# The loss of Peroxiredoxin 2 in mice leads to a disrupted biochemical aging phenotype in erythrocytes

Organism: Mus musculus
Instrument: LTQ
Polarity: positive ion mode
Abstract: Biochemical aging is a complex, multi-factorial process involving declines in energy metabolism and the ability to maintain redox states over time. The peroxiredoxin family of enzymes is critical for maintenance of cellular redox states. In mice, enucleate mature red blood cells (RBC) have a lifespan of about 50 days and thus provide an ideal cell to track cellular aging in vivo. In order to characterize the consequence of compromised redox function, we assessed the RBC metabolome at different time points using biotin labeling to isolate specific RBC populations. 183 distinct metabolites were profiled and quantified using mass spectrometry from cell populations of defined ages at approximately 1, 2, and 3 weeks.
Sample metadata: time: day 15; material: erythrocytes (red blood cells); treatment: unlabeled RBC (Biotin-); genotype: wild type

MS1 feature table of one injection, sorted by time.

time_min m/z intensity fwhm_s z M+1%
5.35 679.6 2.2e4 5 - -
5.35 775.7 2.0e4 4 1 68
5.35 487.4 1.5e4 6 - -
5.35 652.5 1.4e4 4 - -
5.35 511.5 1.4e4 4 - -
5.35 350.2 1.4e4 4 - -
5.35 779.3 1.3e4 5 - -
5.35 874.7 1.3e4 4 - -
5.35 190.2 1.1e4 10 - -
5.36 440.2 5.5e4 11 - -
5.36 403.3 3.9e4 3 - -
5.36 810.7 3.7e4 2 - -
5.36 805.5 3.7e4 6 - -
5.36 461.4 3.6e4 3 - -
5.36 796.5 3.4e4 8 1 75
5.36 644.5 3.0e4 1 - -
5.36 502.2 2.4e4 2 - -
5.36 621.6 1.7e4 3 - -
5.36 609.3 1.5e4 6 - -
5.36 878.8 1.4e4 7 - -
5.36 738.7 1.4e4 3 - -
5.36 565.6 1.3e4 3 - -
5.36 846.3 1.0e4 3 - -
5.36 577.3 9.9e3 4 - -
5.36 850.8 9.8e3 5 - -
5.36 252.2 9.2e3 2 - -
5.36 410.3 5.8e4 13 - -
5.36 785.4 5.7e4 2 1 51
5.36 438.1 5.2e4 3 - -
5.36 646.2 3.3e4 3 1 33
5.36 809.8 3.3e4 4 - -
5.36 492.0 2.7e4 3 - -
5.36 788.3 2.5e4 3 - -
5.36 768.4 2.2e4 7 - -
5.36 721.6 2.1e4 9 - -
5.36 537.4 1.8e4 12 - -
5.36 659.7 1.5e4 2 - -
5.36 605.5 1.4e4 6 - -
5.37 344.2 6.3e4 3 - -
5.37 794.5 5.5e4 6 - -
5.37 387.2 4.9e4 3 - -
5.37 500.2 4.6e4 3 1 33
5.37 379.4 4.2e4 4 - -
5.37 464.2 3.0e4 12 - -
5.37 689.2 2.6e4 3 - -
5.37 159.2 2.5e4 14 - -
5.37 821.6 2.5e4 3 - -
5.37 499.3 2.1e4 3 - -
5.37 906.3 1.4e4 5 - -
5.37 611.5 1.4e4 2 - -
5.37 691.7 1.4e4 5 - -
5.37 630.3 9.6e3 2 - -
5.38 804.5 6.2e4 6 - -
5.38 385.4 5.9e4 8 - -
5.38 271.2 5.4e4 3 - -
5.38 458.2 5.4e4 2 - -
5.38 343.3 3.6e4 10 - -
5.38 454.9 2.6e4 2 - -
5.38 859.6 2.3e4 5 - -
5.38 826.0 2.0e4 3 - -
5.38 641.3 1.4e4 2 - -
5.38 608.4 1.2e4 4 - -
5.38 176.2 1.1e4 3 - -
5.38 390.4 5.8e4 12 - -
5.38 398.2 5.4e4 8 - -
5.38 299.3 4.8e4 16 - -
5.38 287.1 4.1e4 5 - -
5.38 241.2 3.4e4 9 - -
5.38 824.4 2.7e4 7 - -
5.38 790.4 2.0e4 7 - -
5.38 769.5 1.7e4 6 - -
5.38 538.3 1.6e4 4 - -
5.38 561.4 1.6e4 13 - -
5.38 875.6 1.6e4 6 - -
5.38 709.6 1.5e4 2 - -
5.38 723.5 1.4e4 3 - -
5.38 620.3 1.4e4 4 - -
5.38 189.2 9.0e3 3 - -
5.39 740.4 2.9e4 11 - -
5.39 817.5 2.7e4 6 - -
5.39 717.3 2.0e4 6 - -
5.39 576.0 2.0e4 5 - -
5.39 523.3 1.7e4 4 - -
5.39 219.2 1.3e4 11 - -
5.39 532.4 1.1e4 3 - -
5.39 585.5 1.0e4 4 - -
5.39 118.2 9.0e3 4 - -
5.40 436.0 6.1e4 2 - -
5.40 264.1 5.1e4 3 - -
5.40 720.5 3.4e4 5 - -
5.40 742.5 2.2e4 7 - -
5.40 819.6 1.9e4 3 - -
5.40 667.3 1.8e4 10 - -
5.40 188.2 1.7e4 6 - -
5.40 616.2 1.4e4 4 - -
5.40 348.1 5.9e4 2 - -
5.40 347.3 4.2e4 2 - -
5.40 349.2 3.4e4 5 - -
5.40 236.2 2.9e4 4 - -
5.40 753.3 2.9e4 9 - -
